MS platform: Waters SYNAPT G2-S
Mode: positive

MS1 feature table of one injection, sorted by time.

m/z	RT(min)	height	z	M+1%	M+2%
194.118	11.91	3.5e2	-	-	-
796.736	11.93	6.8e2	-	-	-
906.686	11.93	5.5e2	-	-	-
864.672	11.93	4.0e2	-	-	-
689.474	11.93	3.8e2	-	-	-
522.386	11.94	4.4e2	-	-	-
215.126	11.94	4.2e2	-	-	-
898.778	11.94	4.2e2	-	-	-
844.686	11.94	4.0e2	-	-	-
728.602	11.94	3.6e2	-	-	-
393.298	11.94	3.4e2	-	-	-
601.435	11.96	5.3e2	-	-	-
801.681	11.96	4.0e2	-	-	-
577.441	11.96	3.8e2	-	-	-
654.604	11.96	3.6e2	-	-	-
133.064	11.96	3.4e2	-	-	-
533.310	11.98	6.4e2	-	-	-
817.659	11.98	4.5e2	-	-	-
827.626	11.98	4.2e2	-	-	-
768.707	11.98	3.7e2	-	-	-
395.203	11.98	3.4e2	-	-	-
485.303	11.99	4.5e2	-	-	-
493.354	11.99	3.9e2	-	-	-
871.703	12.01	4.7e2	-	-	-
863.658	12.01	4.0e2	-	-	-
195.123	12.01	3.7e2	-	-	-
271.060	12.03	9.1e2	-	-	-
430.974	12.03	6.1e2	-	-	-
846.701	12.03	5.0e2	-	-	-
770.561	12.03	3.9e2	1	61	-
827.640	12.03	3.7e2	-	-	-
829.657	12.03	3.6e2	-	-	-
817.667	12.05	6.9e2	-	-	-
747.546	12.05	4.8e2	-	-	-
818.645	12.05	4.1e2	-	-	-
822.668	12.05	4.0e2	-	-	-
803.641	12.05	3.8e2	-	-	-
900.798	12.05	3.7e2	-	-	-
776.626	12.05	3.6e2	-	-	-
832.241	12.05	3.5e2	-	-	-
733.538	12.06	4.0e2	-	-	-
829.669	12.08	6.3e2	1	57	-
871.726	12.08	4.3e2	-	-	-
898.732	12.08	4.2e2	-	-	-
891.669	12.08	4.1e2	-	-	-
829.727	12.08	3.7e2	-	-	-
815.644	12.10	3.8e2	-	-	-
824.764	12.13	1.1e3	-	-	-
304.300	12.13	9.0e2	-	-	-
876.800	12.13	7.1e2	-	-	-
834.756	12.13	6.3e2	-	-	-
857.702	12.13	6.0e2	-	-	-
808.744	12.13	4.9e2	-	-	-
801.635	12.13	4.8e2	-	-	-
856.734	12.13	4.6e2	-	-	-
354.285	12.13	4.6e2	-	-	-
818.632	12.13	4.4e2	-	-	-
801.694	12.13	4.1e2	-	-	-
843.700	12.13	4.0e2	-	-	-
851.786	12.13	3.9e2	-	-	-
813.693	12.13	3.7e2	-	-	-
729.564	12.13	3.7e2	-	-	-
351.100	12.13	3.5e2	-	-	-
523.471	12.13	3.4e2	-	-	-
401.238	12.14	1.0e3	1	23	-
751.573	12.14	7.6e2	-	-	-
309.279	12.14	7.4e2	-	-	-
701.529	12.14	4.0e2	-	-	-
727.534	12.14	3.7e2	-	-	-
919.707	12.14	3.6e2	1	64	-
144.983	12.14	3.5e2	-	-	-
751.566	12.16	6.8e2	1	55	-
732.506	12.16	6.3e2	1	65	-
714.585	12.16	4.4e2	-	-	-
313.186	12.16	3.5e2	-	-	-
726.531	12.18	3.8e2	-	-	-
730.575	12.19	3.4e2	-	-	-
871.712	12.21	6.7e2	-	-	-
848.764	12.21	5.2e2	-	-	-
705.507	12.21	3.4e2	-	-	-
738.568	12.23	5.8e2	-	-	-
811.756	12.23	4.7e2	-	-	-
752.074	12.25	6.3e2	-	-	-
717.563	12.25	3.4e2	1	53	-
782.721	12.26	5.4e2	-	-	-
726.536	12.26	4.3e2	-	-	-
712.606	12.26	3.7e2	-	-	-
538.365	12.28	6.2e2	-	-	-
841.664	12.28	5.9e2	1	76	-
493.350	12.28	5.2e2	-	-	-
663.457	12.28	5.0e2	1	57	-
719.526	12.28	4.1e2	-	-	-
794.727	12.28	4.0e2	-	-	-
898.764	12.28	3.7e2	-	-	-
832.687	12.30	5.0e2	-	-	-
663.449	12.30	4.0e2	-	-	-
703.550	12.31	3.7e2	-	-	-
689.530	12.33	3.8e2	-	-	-
843.681	12.35	7.7e2	-	-	-
897.741	12.35	5.6e2	-	-	-
